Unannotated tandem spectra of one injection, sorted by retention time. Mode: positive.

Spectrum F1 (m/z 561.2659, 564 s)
561.267	100
481.312	6
442.319	8
441.315	53
425.160	10
394.257	5
339.792	5
211.146	14
142.935	21
133.085	16
131.069	3
111.043	19
89.057	10
87.042	23

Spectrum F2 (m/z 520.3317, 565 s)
184.072	42
178.067	44
173.167	4
173.132	100
165.091	23

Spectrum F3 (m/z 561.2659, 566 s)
561.268	100
526.765	2
526.715	3
516.835	9
499.042	15
479.814	1
467.160	7
265.160	6
177.111	19

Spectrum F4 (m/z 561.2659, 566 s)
561.269	100
481.530	2
441.319	24
437.393	5
363.190	13
328.122	7
327.123	10
265.097	7
218.116	5
147.099	4
142.937	25
133.021	14
89.060	13

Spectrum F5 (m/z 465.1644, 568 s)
465.165	100
406.244	1
367.209	2
364.126	3
282.136	1
146.143	1
108.962	8

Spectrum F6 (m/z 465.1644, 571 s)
384.229	24
371.278	15
345.198	100
329.159	29
223.129	67
160.121	38
148.122	70
69.070	17

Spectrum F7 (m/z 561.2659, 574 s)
561.270	100
483.316	2
482.311	9
481.314	9
446.152	2
442.321	2
441.319	30
425.163	6
381.244	6
374.217	15
349.231	5
348.204	8
335.901	6
195.060	7
101.070	16
89.059	3
73.028	16
58.064	9

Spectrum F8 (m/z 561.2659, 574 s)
458.321	4
441.320	43
400.301	7
283.108	14
235.098	20
226.050	2
207.115	6
165.097	6
142.939	100
131.006	21
107.006	5
106.063	3
89.059	39
88.999	9
83.087	15
82.944	9
73.029	4
70.062	24

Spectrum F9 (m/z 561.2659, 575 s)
561.265	100
548.333	2
547.336	4
544.822	10
521.104	3
517.054	2
492.772	4
489.231	3
485.263	3
459.294	3
353.175	1
163.071	3
131.065	1
84.045	9

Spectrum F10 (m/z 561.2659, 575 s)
561.266	100
535.265	1
482.338	3
482.306	2
481.308	2
480.127	11
442.324	13
441.320	29
397.306	4
353.271	5
243.034	6
207.116	8
133.085	4
131.068	21
107.008	21
89.061	38
73.066	8
58.066	11

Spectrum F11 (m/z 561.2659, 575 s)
369.263	44
288.199	4
240.089	59
225.146	22
151.035	87
142.940	100
89.060	57
59.051	94

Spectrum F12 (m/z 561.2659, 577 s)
561.267	100
547.329	6
530.202	3
503.305	2
451.002	5
375.710	22
353.216	3
237.293	7
133.086	4

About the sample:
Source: Tolypocladium inflatum
Mass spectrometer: 6545 Q-TOF LC/MS
Preparation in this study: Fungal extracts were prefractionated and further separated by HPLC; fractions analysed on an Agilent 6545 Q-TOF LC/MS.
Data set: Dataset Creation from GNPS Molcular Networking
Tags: fungi, peptaibols, peptaibiotics, tolypocladamide
Accession: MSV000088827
